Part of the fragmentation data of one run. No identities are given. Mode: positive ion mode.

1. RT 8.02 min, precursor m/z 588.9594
m/z | 100.111 | 102.066 | 124.080 | 133.085 | 146.093 | 177.112 | 326.244 | 340.259 | 354.275 | 467.359
RA | 5092 | 3476 | 3623 | 5981 | 2502 | 3274 | 3308 | 9999 | 2695 | 2949

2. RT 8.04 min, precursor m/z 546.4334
m/z | 100.111 | 102.066 | 124.080 | 133.085 | 146.093 | 155.098 | 156.101 | 177.112 | 340.260 | 354.275
RA | 7987 | 6528 | 6142 | 9999 | 4748 | 2340 | 2580 | 4355 | 3652 | 7197

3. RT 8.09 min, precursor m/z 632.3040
m/z | 102.066 | 124.080 | 132.065 | 133.085 | 159.092 | 287.175 | 301.118 | 315.170 | 318.144 | 333.144
RA | 3603 | 2961 | 3498 | 5244 | 4099 | 5424 | 9999 | 4990 | 7450 | 2712

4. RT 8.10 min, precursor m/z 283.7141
m/z | 95.084 | 100.111 | 101.115 | 114.091 | 157.137 | 192.092 | 210.148 | 213.161 | 220.089 | 227.176
RA | 684 | 9999 | 838 | 957 | 3247 | 862 | 1075 | 1324 | 1937 | 961

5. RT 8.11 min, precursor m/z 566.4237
m/z | 100.111 | 102.066 | 124.080 | 133.085 | 146.093 | 177.112 | 196.133 | 340.259 | 453.344 | 566.427
RA | 6259 | 7216 | 6728 | 9999 | 2464 | 3235 | 6401 | 6972 | 1876 | 3308

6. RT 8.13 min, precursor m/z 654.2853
m/z | 102.066 | 117.090 | 124.079 | 133.085 | 144.076 | 146.093 | 155.098 | 168.108 | 177.113 | 225.123
RA | 9223 | 1064 | 7289 | 9999 | 1401 | 2663 | 1662 | 1092 | 3376 | 1511

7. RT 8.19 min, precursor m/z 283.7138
m/z | 100.111 | 114.090 | 142.086 | 150.129 | 157.136 | 185.164 | 210.148 | 213.160 | 220.088 | 227.175
RA | 9999 | 2265 | 539 | 2995 | 1334 | 1887 | 1220 | 1806 | 1423 | 972

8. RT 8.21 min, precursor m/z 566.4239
m/z | 102.066 | 124.080 | 133.085 | 146.093 | 177.113 | 210.149 | 213.159 | 326.244 | 453.344 | 566.427
RA | 9013 | 4899 | 9999 | 2315 | 2568 | 8437 | 1654 | 7782 | 1982 | 3459

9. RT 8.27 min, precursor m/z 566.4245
m/z | 102.066 | 124.080 | 133.085 | 146.093 | 177.112 | 196.133 | 210.149 | 213.159 | 326.244 | 566.426
RA | 7226 | 5869 | 9999 | 2822 | 2333 | 1645 | 5336 | 1611 | 5107 | 2448

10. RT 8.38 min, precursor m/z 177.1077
m/z | 101.002 | 109.075 | 115.051 | 116.003 | 117.067 | 119.086 | 120.021 | 128.060 | 135.090 | 155.058
RA | 6972 | 1948 | 2973 | 2461 | 3486 | 1794 | 1743 | 9999 | 2973 | 2153

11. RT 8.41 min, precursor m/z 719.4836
m/z | 102.066 | 117.090 | 124.079 | 133.085 | 144.076 | 146.093 | 166.090 | 177.112 | 358.216 | 471.300
RA | 3820 | 1929 | 3947 | 9999 | 2462 | 2719 | 2148 | 3950 | 4792 | 1584

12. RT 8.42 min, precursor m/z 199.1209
m/z | 98.059 | 100.076 | 124.112 | 126.971 | 141.000 | 149.105 | 152.058 | 154.073 | 155.079 | 169.134
RA | 9999 | 3742 | 6967 | 3547 | 2387 | 2517 | 2517 | 8129 | 3161 | 3872

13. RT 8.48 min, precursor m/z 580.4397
m/z | 100.110 | 102.066 | 124.080 | 133.085 | 144.077 | 146.093 | 177.112 | 210.148 | 340.259 | 580.443
RA | 2754 | 8402 | 6786 | 9999 | 1521 | 3415 | 3476 | 4094 | 3508 | 1924

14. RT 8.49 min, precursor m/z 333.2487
m/z | 114.090 | 142.085 | 150.129 | 185.165 | 196.133 | 213.159 | 220.168 | 276.709 | 326.244 | 327.249
RA | 3864 | 3676 | 3789 | 2505 | 4004 | 3776 | 8915 | 4555 | 9999 | 1867

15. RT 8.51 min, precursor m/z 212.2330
m/z | 95.084 | 98.059 | 114.035 | 114.089 | 126.082 | 138.126 | 154.071 | 155.156 | 183.148 | 212.237
RA | 2680 | 9999 | 2402 | 5473 | 2402 | 6591 | 5029 | 2290 | 4133 | 5195

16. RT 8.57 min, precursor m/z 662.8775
m/z | 102.066 | 117.090 | 124.080 | 133.085 | 146.093 | 155.098 | 168.107 | 177.112 | 199.125 | 221.138
RA | 4829 | 1736 | 5317 | 9999 | 4001 | 2156 | 2026 | 4580 | 1511 | 1969

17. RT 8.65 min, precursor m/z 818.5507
m/z | 124.080 | 133.085 | 196.133 | 217.136 | 245.131 | 358.215 | 359.218 | 471.299 | 472.303 | 584.383
RA | 993 | 2182 | 1970 | 1583 | 1691 | 9999 | 1842 | 5107 | 1492 | 1784

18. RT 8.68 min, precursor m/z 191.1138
m/z | 103.052 | 105.069 | 107.048 | 115.053 | 116.057 | 119.023 | 121.075 | 126.039 | 135.042 | 178.078
RA | 1549 | 5322 | 3501 | 9999 | 2661 | 1178 | 1380 | 1145 | 1650 | 2357

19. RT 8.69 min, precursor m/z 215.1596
m/z | 98.059 | 115.052 | 119.916 | 121.028 | 122.081 | 125.007 | 126.041 | 131.033 | 155.059 | 203.087
RA | 2788 | 9999 | 1460 | 1637 | 1593 | 1903 | 2566 | 1770 | 1504 | 3142

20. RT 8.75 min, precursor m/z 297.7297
m/z | 100.111 | 101.114 | 129.102 | 157.136 | 164.146 | 213.159 | 223.944 | 227.177 | 243.181 | 294.223
RA | 9999 | 510 | 2561 | 1318 | 573 | 503 | 503 | 701 | 567 | 446

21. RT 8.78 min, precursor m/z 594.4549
m/z | 102.066 | 117.090 | 124.080 | 129.101 | 133.085 | 144.076 | 146.093 | 155.098 | 177.112 | 243.181
RA | 7734 | 1394 | 5908 | 3947 | 9999 | 1737 | 3249 | 1650 | 3386 | 1904

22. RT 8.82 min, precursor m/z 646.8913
m/z | 102.066 | 117.090 | 124.080 | 133.085 | 144.076 | 146.093 | 155.098 | 168.107 | 177.112 | 221.138
RA | 4838 | 1661 | 5468 | 9999 | 1373 | 3352 | 2217 | 1483 | 4973 | 2005

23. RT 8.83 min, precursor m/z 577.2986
m/z | 102.066 | 116.070 | 117.090 | 124.080 | 133.085 | 144.076 | 146.093 | 155.098 | 177.112 | 263.138
RA | 7865 | 1328 | 1116 | 6474 | 9999 | 1794 | 3278 | 1582 | 3640 | 1498

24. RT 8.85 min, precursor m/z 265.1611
m/z | 103.054 | 105.033 | 115.053 | 116.057 | 131.052 | 158.060 | 178.077 | 191.085 | 193.100 | 208.113
RA | 800 | 1008 | 9999 | 1028 | 672 | 691 | 1986 | 2717 | 1976 | 751

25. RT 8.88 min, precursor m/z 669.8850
m/z | 129.101 | 133.085 | 200.128 | 239.139 | 328.223 | 356.218 | 370.233 | 469.301 | 470.305 | 570.329
RA | 2429 | 2428 | 1938 | 2477 | 3628 | 9999 | 1567 | 6176 | 1758 | 2187

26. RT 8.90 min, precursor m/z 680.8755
m/z | 102.066 | 124.079 | 133.085 | 146.093 | 177.112 | 356.217 | 370.233 | 384.248 | 483.316 | 680.879
RA | 5703 | 4565 | 9999 | 3498 | 4655 | 3432 | 5678 | 3325 | 3347 | 4436

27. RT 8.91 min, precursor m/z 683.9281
m/z | 102.066 | 124.079 | 133.085 | 146.093 | 177.112 | 253.154 | 340.259 | 370.233 | 384.249 | 483.317
RA | 4367 | 4782 | 9999 | 2605 | 4489 | 3191 | 2776 | 5620 | 3447 | 3691

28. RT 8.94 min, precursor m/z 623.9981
m/z | 100.111 | 102.066 | 117.090 | 124.080 | 133.085 | 146.093 | 155.099 | 177.112 | 368.290 | 495.389
RA | 5400 | 5688 | 3095 | 5537 | 9999 | 3772 | 2362 | 5380 | 6899 | 1882

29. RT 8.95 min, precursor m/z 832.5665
m/z | 118.068 | 133.086 | 196.133 | 217.137 | 245.132 | 358.216 | 359.219 | 471.299 | 472.302 | 584.385
RA | 1195 | 1493 | 2113 | 1586 | 2097 | 9999 | 1899 | 4331 | 1130 | 1389

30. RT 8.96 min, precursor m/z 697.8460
m/z | 102.066 | 117.090 | 124.080 | 133.085 | 144.076 | 146.093 | 155.098 | 177.112 | 326.245 | 340.260
RA | 5834 | 3442 | 4938 | 9999 | 2225 | 3884 | 2057 | 5063 | 1964 | 2199

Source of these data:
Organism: Photorhabdus or Xenorhabdus
Acquired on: impact
Preparation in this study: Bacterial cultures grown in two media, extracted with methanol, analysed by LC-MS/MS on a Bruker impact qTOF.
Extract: methanol
Material: bacterial culture extract
Method: Bruker impact qTOF LC-MS/MS
Dataset: PhotoXeno Thai screen
MassIVE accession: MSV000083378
